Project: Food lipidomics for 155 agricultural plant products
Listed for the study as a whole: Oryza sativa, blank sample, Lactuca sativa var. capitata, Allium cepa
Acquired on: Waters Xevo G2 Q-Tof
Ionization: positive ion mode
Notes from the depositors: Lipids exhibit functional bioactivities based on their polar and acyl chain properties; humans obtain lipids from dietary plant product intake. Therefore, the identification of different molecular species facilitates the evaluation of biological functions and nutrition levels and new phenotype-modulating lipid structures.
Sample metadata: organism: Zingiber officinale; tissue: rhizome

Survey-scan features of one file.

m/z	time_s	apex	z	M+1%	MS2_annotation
784.582	257	2.4e5	1	49
706.536	257	6.4e3	1	37
746.570	257	5.1e3	1	51
1447.068	257	3.3e3	1	73
936.660	259	1.6e5	1	56
595.527	259	8.4e3	-	-
577.514	259	4.5e3	1	37
697.482	259	2.6e3	1	33
714.504	261	9.0e3	1	66
397.381	261	5.5e3	-	-
810.598	262	1.1e4	1	53
690.504	262	1.1e4	1	41
732.549	262	9.9e3	1	37
814.604	262	5.5e3	-	-
789.625	262	4.5e3	1	39
603.528	262	3.7e3	1	38
956.698	262	2.0e3	1	64
772.586	264	9.7e4	1	49
734.566	264	1.4e4	1	39
962.674	266	4.8e4	1	56
582.428	268	2.7e4	1	45
798.602	268	1.8e4	1	51
718.535	268	5.8e3	-	-
750.601	268	3.2e3	-	-
760.581	270	2.4e5	1	47	PC 34:1, C42H82NO8P [M+H]+
770.611	272	2.5e5	1	51	C44H84NO9+
752.601	272	8.7e4	-	-	C44H82NO8+
608.559	272	1.7e4	-	-
1055.745	272	4.8e3	1	70
755.606	272	2.4e3	-	-
786.598	278	2.2e5	1	52	PC 36:2, C44H84NO8P [M+H]+
744.551	278	4.5e3	1	50
780.558	279	2.5e3	-	-
774.607	280	3.5e4	1	48
754.617	280	6.9e3	-	-
595.530	280	5.8e3	-	-
1102.808	280	3.7e3	1	74
812.614	281	1.2e4	1	53	PC 38:3, C46H86NO8P [M+H]+
537.534	281	1.1e4	-	-
764.615	281	2.3e3	-	-
964.692	283	1.1e4	-	-
1031.734	283	5.3e3	1	67
1014.710	283	2.1e3	1	83
776.615	285	1.9e4	1	43
1031.749	285	5.9e3	1	60
608.523	287	6.2e4	1	40
1057.756	287	2.5e4	1	66
591.493	287	1.0e4	-	-
1062.716	287	2.8e3	1	78
313.273	287	2.3e3	-	-
816.652	289	3.9e4	1	51
634.538	291	1.2e5	1	43
617.512	291	1.3e4	-	-
800.617	291	1.2e4	1	46
337.272	291	5.5e3	-	-
675.564	291	2.2e3	-	-
639.498	291	2.1e3	-	-
1078.798	293	6.0e3	1	71
599.503	293	4.1e3	1	40
990.705	293	2.9e3	1	72
778.629	294	2.6e4	1	49
798.643	298	6.9e4	1	52
788.611	298	1.7e4	1	44	PC 36:1, C44H86NO8P [M+H]+
636.591	298	4.3e3	1	40
1075.789	298	3.2e3	-	-
1074.786	298	2.3e3	-	-
716.519	298	2.1e3	-	-
1033.756	300	6.2e4	1	72
1022.718	300	1.4e4	1	71
1016.733	300	1.4e4	1	62
996.704	300	4.0e3	1	63
1002.697	300	4.0e3	1	69
844.605	300	2.7e3	-	-
1038.726	302	8.2e3	-	-
1037.735	302	7.8e3	-	-
992.710	302	5.9e3	1	77
1083.779	302	2.3e3	1	47
610.539	304	3.3e5	1	40
313.275	304	3.9e4	-	-
575.502	304	3.2e4	1	37
337.274	304	2.5e4	-	-
594.514	304	5.8e3	-	-
1060.762	304	2.8e3	-	-
616.501	304	2.4e3	-	-
792.648	306	5.2e3	-	-
1333.929	306	3.5e3	1	110
1106.780	306	3.5e3	1	68
802.638	308	3.4e3	-	-
636.556	310	2.5e4	-	-	C39H74NO5+
804.644	310	9.1e3	1	48
814.631	310	8.6e3	1	55
858.620	312	3.4e3	1	38
654.603	312	3.1e3	-	-
998.720	314	4.2e4	1	59
968.710	314	2.0e4	1	72
1013.733	314	1.4e4	1	68
978.693	314	1.0e4	1	82
1047.769	314	4.4e3	1	66
782.580	314	4.0e3	-	-
844.686	317	1.8e5	1	51	C48H93NO10 [M+H]+
